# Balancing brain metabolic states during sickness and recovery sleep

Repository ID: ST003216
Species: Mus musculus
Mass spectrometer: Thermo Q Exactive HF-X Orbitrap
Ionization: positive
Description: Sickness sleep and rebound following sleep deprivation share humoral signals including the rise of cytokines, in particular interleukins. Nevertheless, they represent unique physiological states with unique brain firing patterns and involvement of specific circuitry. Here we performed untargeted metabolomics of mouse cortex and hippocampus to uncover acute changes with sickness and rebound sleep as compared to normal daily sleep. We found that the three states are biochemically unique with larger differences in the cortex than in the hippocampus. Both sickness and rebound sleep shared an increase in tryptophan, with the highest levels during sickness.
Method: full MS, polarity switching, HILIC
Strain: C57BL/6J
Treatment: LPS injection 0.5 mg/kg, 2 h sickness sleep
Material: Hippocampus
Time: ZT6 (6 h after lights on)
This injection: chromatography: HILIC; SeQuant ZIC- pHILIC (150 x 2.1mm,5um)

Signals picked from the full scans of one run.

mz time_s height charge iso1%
191.1389 754 7.4e5 - -
194.0204 754 3.4e5 - -
124.0869 756 2.1e6 - -
176.9909 756 8.8e5 - -
212.1208 756 3.1e5 - -
352.9905 756 3.1e5 - -
104.0705 757 5.4e6 - -
98.9841 757 1.8e6 - -
86.0600 758 1.1e6 - -
135.1015 759 2.5e6 - -
712.8481 759 2.5e5 - -
122.0811 760 2.9e6 - -
176.9666 760 1.1e6 - -
132.0767 762 5.2e6 1 3
322.0764 762 3.3e6 1 11
116.0705 762 5.3e5 - -
194.0445 762 2.7e5 - -
104.0705 764 5.1e6 - -
352.9243 764 6.6e5 - -
193.9935 764 5.8e5 - -
133.0971 764 4.7e5 - -
304.0658 764 3.7e5 - -
95.9965 764 2.7e5 - -
128.1069 765 2.2e6 - -
212.0890 765 5.9e5 - -
114.0662 766 3.5e6 - -
194.0207 766 3.2e5 - -
122.0811 769 2.9e6 - -
104.0705 770 5.4e6 - -
132.1019 770 2.0e6 - -
176.9526 770 9.5e5 - -
98.9841 771 1.7e6 - -
135.1015 773 2.4e6 - -
123.5942 773 6.1e5 - -
72.0807 773 5.9e5 - -
144.1019 774 1.8e6 1 9
176.9667 774 1.1e6 - -
176.9517 774 9.8e5 - -
513.0559 774 2.8e5 - -
137.0709 775 1.8e6 - -
84.0807 776 2.5e5 - -
114.0662 777 3.6e6 - -
132.1019 778 2.3e6 - -
176.9771 778 6.1e5 - -
212.0701 778 3.5e5 - -
352.9515 778 2.6e5 - -
104.0705 779 5.3e6 - -
194.0845 779 3.8e6 - -
122.0811 779 2.7e6 - -
212.0891 779 4.2e5 - -
255.0972 779 3.4e5 - -
138.0743 779 3.3e5 - -
176.9667 780 1.0e6 - -
124.0968 782 2.2e6 1 7
119.0855 782 3.2e5 - -
135.1015 783 2.6e6 - -
137.0709 784 4.9e6 - -
95.9965 784 2.5e5 - -
336.9146 785 3.5e5 - -
137.0709 787 4.2e6 - -
352.9227 787 5.5e5 - -
98.9841 792 1.6e6 - -
176.9897 792 9.8e5 - -
212.0901 792 4.4e5 - -
193.9925 792 3.8e5 - -
104.0705 793 5.0e6 - -
135.1015 793 2.5e6 - -
212.1196 794 3.6e5 - -
194.0192 794 3.6e5 - -
352.9881 794 3.5e5 - -
232.1654 794 3.1e5 - -
122.0811 797 2.9e6 - -
176.9672 797 1.1e6 - -
176.9908 797 9.3e5 - -
352.9224 797 5.8e5 - -
212.0894 797 5.0e5 - -
193.9927 797 4.5e5 - -
132.1019 798 2.4e6 - -
124.0869 798 2.1e6 - -
176.9783 800 3.1e5 - -
352.8813 801 3.5e5 - -
176.9522 802 9.6e5 - -
147.1127 802 9.1e5 - -
193.9760 802 3.5e5 - -
135.1015 803 2.8e6 - -
130.0862 804 1.5e6 - -
95.9966 804 2.5e5 - -
130.0863 809 3.6e6 1 5
128.1069 809 2.1e6 - -
176.9897 809 8.9e5 - -
212.1194 809 3.8e5 - -
499.0402 810 1.9e6 1 9
84.0808 810 1.6e6 - -
176.9666 810 8.4e5 - -
507.0546 810 6.2e5 - -
323.0764 810 4.8e5 - -
850.9679 810 4.2e5 - -
130.0499 811 3.1e6 - -
147.0764 811 2.5e6 - -
148.0604 811 1.5e6 - -
